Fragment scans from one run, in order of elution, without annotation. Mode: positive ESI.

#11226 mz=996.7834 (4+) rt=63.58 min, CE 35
1082.1390:100 910.3607:66 1217.1150:62 1131.4513:49 860.7722:43 1132.0981:35 914.8234:35 1371.7198:31 1082.9006:30 775.3383:22 1216.3984:20 1188.5251:19 1240.5303:14 804.0753:13 1241.5897:10 914.1727:9 909.4016:9 1222.4521:8

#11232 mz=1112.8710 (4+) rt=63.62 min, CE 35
1519.7238:100 705.2018:34 1520.4205:27 1013.4681:16 648.5060:14 1518.7839:10 1408.7762:10 1364.9371:9 802.9863:8 592.2635:8 1069.8052:7 1521.1781:6 1365.5812:6 1576.0946:5 1294.0234:5 630.8928:4 542.1774:4

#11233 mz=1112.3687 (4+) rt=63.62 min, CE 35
1518.9702:100 1013.0725:96 705.0098:63 844.9091:60 851.0730:59 935.4097:54 1178.2007:41 1051.4119:32 1180.3894:31 950.7681:31 989.0485:30 1182.6267:29 450.4743:26 977.3451:25 1079.2299:23 910.9363:23 1094.0925:22 583.2035:21

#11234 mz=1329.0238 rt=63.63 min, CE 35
1217.1042:100 1240.7739:45 1082.3077:43 1129.1426:41 773.2219:37 1028.5277:37 1222.4955:35 1241.7097:34 1038.3751:34 1010.5631:32 1141.6503:32 1223.5594:30 745.3711:26 1029.5596:25 1203.8217:24 1131.9624:23 1204.6028:22 1250.2155:21

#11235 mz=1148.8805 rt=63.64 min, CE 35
961.8096:100 926.1724:49 876.7743:27 827.0629:26 770.5569:25 867.5317:23 917.9067:21 1122.4226:19 820.2284:18 1126.3286:14 1128.6074:14 853.5304:13 1102.6636:13 862.6898:12 861.2905:12 1116.4963:10 868.2026:10 912.6667:10

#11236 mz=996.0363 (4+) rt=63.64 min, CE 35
1082.2484:100 910.2351:60 1131.4573:54 1216.7947:45 1081.1758:29 860.1987:23 914.7646:22 1188.0139:18 1215.7611:16 914.1538:13 1240.7773:13 804.0887:11 1188.8518:11 1132.1505:11 1371.1298:11 909.4165:9 775.6498:9 1079.5366:8

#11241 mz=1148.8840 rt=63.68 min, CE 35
961.6514:100 876.6403:72 770.5967:29 826.8489:24 939.1438:23 820.4229:22 926.1135:19 811.8900:18 1043.8560:18 827.9329:18 839.5833:16 1105.6704:16 614.2153:15 904.9762:14 705.0378:10 905.7578:10 753.1361:9 869.3625:9

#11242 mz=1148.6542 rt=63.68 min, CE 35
925.9888:100 876.5936:49 1130.3082:46 869.4441:45 1016.6213:44 770.6638:42 1069.3672:36 1137.4080:31 880.4716:26 651.4251:21 1104.5397:17 1018.9229:15 968.5336:14 951.9159:13 616.4462:12 1081.2881:12 797.4130:11 551.2484:11

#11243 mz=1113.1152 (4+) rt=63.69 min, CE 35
1519.8539:100 1520.7957:37 705.1260:35 1013.6085:23 1364.9823:14 1366.0607:9 1408.7919:8 1409.9352:7 1014.2512:7 648.5068:7 859.7076:6 1576.2782:6 696.5435:5 592.2935:5 695.9122:4

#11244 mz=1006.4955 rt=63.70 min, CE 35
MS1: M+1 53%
988.5227:100 987.6007:62 976.8801:18 972.3503:16 309.9466:15 951.3824:13 970.5710:12 826.2963:10 969.5709:8 952.3640:7 962.1355:6 843.1177:6 307.9821:6 977.7202:6 953.8251:5 859.6600:5 992.7708:5 957.2646:5

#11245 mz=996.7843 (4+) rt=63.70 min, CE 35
1082.1530:100 910.0713:88 1082.9082:69 1131.5881:65 860.5312:58 1216.6418:56 914.6702:49 1217.3668:40 1371.4407:38 1132.2351:35 1188.4692:33 1081.4176:24 775.7335:23 803.8727:19 1130.7407:19 1240.6581:18 1070.8748:9 804.6532:9

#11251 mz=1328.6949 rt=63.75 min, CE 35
1217.0288:100 1129.0286:61 1028.4619:60 1240.7124:59 1222.5725:43 1010.4950:33 745.1693:30 1141.4514:30 1241.7502:29 1202.9072:29 1266.7190:27 709.0944:22 974.3948:21 1223.6890:21 1250.0240:21 1123.5609:20 1082.4644:17 727.3466:17

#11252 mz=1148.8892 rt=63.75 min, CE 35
961.4279:100 876.3234:55 862.7216:29 867.7181:29 771.2635:24 925.9368:23 827.0781:22 964.7100:20 924.8779:20 877.1212:17 832.0880:17 1010.4966:15 927.2843:14 711.9929:13 916.9303:13 1044.9792:13 997.4292:12 761.5842:12

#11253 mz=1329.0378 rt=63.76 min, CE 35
1217.4773:100 1129.1292:62 1241.6335:58 1240.6611:53 1222.5199:51 1028.4402:50 1223.6075:46 1010.5205:43 1038.1975:40 1216.5835:36 1120.2482:33 1141.4186:33 1029.6212:32 1123.5898:31 709.2509:31 1203.7610:29 745.4043:23 1204.7572:23

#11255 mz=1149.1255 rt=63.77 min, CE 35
961.7285:100 926.1215:58 876.6884:41 770.4639:33 827.0865:32 962.6470:16 952.9326:14 926.9917:14 687.4991:14 912.0100:13 771.4154:13 827.8784:12 792.3434:12 917.6647:11 869.4908:11 905.3219:11 877.4679:10 712.1910:10

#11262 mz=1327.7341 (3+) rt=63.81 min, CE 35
1478.1588:100 1372.0444:91 1619.5328:86 1371.2527:66 1618.8777:66 1620.1393:49 1421.4304:44 1477.3011:43 1420.8037:41 1422.1085:18 1605.3724:18 1240.6689:18 1464.5537:17 1606.1512:14 1692.8151:13 1463.6525:13 1123.2729:11 1028.4978:10

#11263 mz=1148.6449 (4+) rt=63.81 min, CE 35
1334.2587:100 1468.9080:89 961.6395:84 1525.8063:63 1206.0645:52 1370.0505:44 926.3038:37 1335.0887:35 1609.6490:23 952.5457:22 770.5498:20 704.9650:20 1420.0371:18 1299.2908:17 1050.2336:16 1097.6511:16 876.7406:15 841.6272:14

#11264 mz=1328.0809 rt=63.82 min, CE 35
1216.6986:100 1010.5281:79 1204.7151:68 1028.5336:68 1240.7090:61 727.1748:44 1141.8196:36 1223.1249:33 1222.2131:33 1238.6545:31 1137.4254:30 1249.4485:28 1266.2810:27 709.3618:27 1079.5659:27 1131.6248:26 1122.6299:25 1026.1442:24

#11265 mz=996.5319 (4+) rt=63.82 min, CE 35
1131.8534:100 1082.3416:99 910.1768:86 914.6455:77 1216.9496:67 1081.5159:56 1216.2246:42 775.2992:42 860.2657:33 1240.5581:31 804.1213:31 1188.4484:26 1371.3370:26 909.4434:26 1130.7218:22 620.8970:13 911.0264:13 1372.0358:10

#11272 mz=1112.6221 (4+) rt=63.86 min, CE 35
1519.3743:100 704.9514:79 1518.6315:59 1364.9734:19 1632.6945:15 1094.3668:14 1222.0903:13 625.9409:10 753.2715:10 592.3218:9 505.2507:8 954.6123:8 759.4900:8 1296.0649:8 846.0226:7 1082.5841:7 1068.2913:7 1479.7698:7

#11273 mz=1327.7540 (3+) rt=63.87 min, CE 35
1619.5244:100 1477.9360:83 1371.8616:73 1421.6169:23 1420.8496:15 1618.6139:11 1606.1176:9 1222.5665:9 1128.9537:9 1370.8987:8 1693.3837:7 1463.6693:7 1217.4019:7 1216.6580:7 1028.5278:7 1620.5824:6 1605.4156:6 1240.7527:6

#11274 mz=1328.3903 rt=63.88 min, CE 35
1240.6158:100 1216.9976:78 1010.4182:61 1222.5527:54 1128.9166:47 1216.3086:43 1082.2772:41 1250.0583:39 745.2245:38 1028.5659:37 727.4056:36 1241.6107:28 1008.5643:26 1141.6145:25 709.0818:23 1079.7120:23 1131.7830:21 1266.6981:21

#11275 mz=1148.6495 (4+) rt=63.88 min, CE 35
1335.2072:100 1370.8553:46 1336.0912:37 876.7462:36 961.5308:25 962.1326:25 1421.1112:25 1469.9921:24 1420.1573:23 926.0425:21 1526.6942:20 926.9042:12 826.9698:12 1371.7371:10 687.5690:8 770.4394:8 904.9069:7 623.4151:6

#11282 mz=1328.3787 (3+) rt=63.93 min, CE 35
1371.6404:100 1619.0186:86 1619.8212:63 1421.1343:62 1477.3728:49 1478.0156:46 1476.7688:19 1370.6522:17 1240.5308:16 1222.5623:14 1618.3611:14 1692.5818:11 1420.1968:11 1028.4417:10 1217.1472:9 1606.1493:9 1605.0750:9 1463.9211:8

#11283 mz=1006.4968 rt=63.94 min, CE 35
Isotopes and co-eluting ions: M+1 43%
988.4072:100 987.3643:39 976.9470:13 951.7598:7 947.4120:5 310.1794:5

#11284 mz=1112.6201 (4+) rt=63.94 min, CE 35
1519.5094:100 1518.6530:48 705.1669:32 1408.7397:30 1364.8495:25 1014.3706:16 648.9344:16 1575.4215:13 1470.4845:12 915.3320:12 989.4844:11 809.7839:9 443.3891:8 1511.0920:8 1013.5667:8 1164.8417:8 1034.6803:7 656.6423:7

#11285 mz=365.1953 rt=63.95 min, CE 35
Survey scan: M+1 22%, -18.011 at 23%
347.0737:100

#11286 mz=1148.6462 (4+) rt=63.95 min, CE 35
1334.4342:100 1369.9232:95 1419.9860:64 876.5021:62 912.1532:62 961.6554:54 1419.3386:52 926.1050:47 819.9491:41 1335.1626:41 917.6168:26 1193.2861:25 755.3930:21 1032.4886:19 820.8110:18 797.6205:17 824.1018:17 714.0963:15

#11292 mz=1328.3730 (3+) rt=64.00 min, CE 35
1619.3297:100 1477.4100:67 1371.1458:49 1618.5601:37 1478.2324:31 1371.8525:31 1420.6066:26 1421.3398:23 1216.6675:10 1240.4724:10 1605.6521:8 1222.6272:8 1372.4856:8 1476.5723:8 1128.9595:7 1204.0483:7 1692.4423:7 1010.3901:6

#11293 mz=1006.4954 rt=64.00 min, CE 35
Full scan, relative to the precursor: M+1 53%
988.4696:100 987.5581:44 976.9128:15 972.1178:10 968.0259:9 844.1904:6 849.9182:6 951.8049:6 310.1642:5 961.4492:5 973.1401:5 981.8018:4 952.4662:4 980.8169:4

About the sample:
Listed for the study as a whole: Petroselinum crispum, blank sample
MS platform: LTQ-FT (Thermo Fisher Scientific)
Sample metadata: treatment: cultivation shelf grown, 34S labeled; organism: Petroselinum crispum; cultivar: Paramount; tissue: shoot
Title: LC-MS analysis of parsley
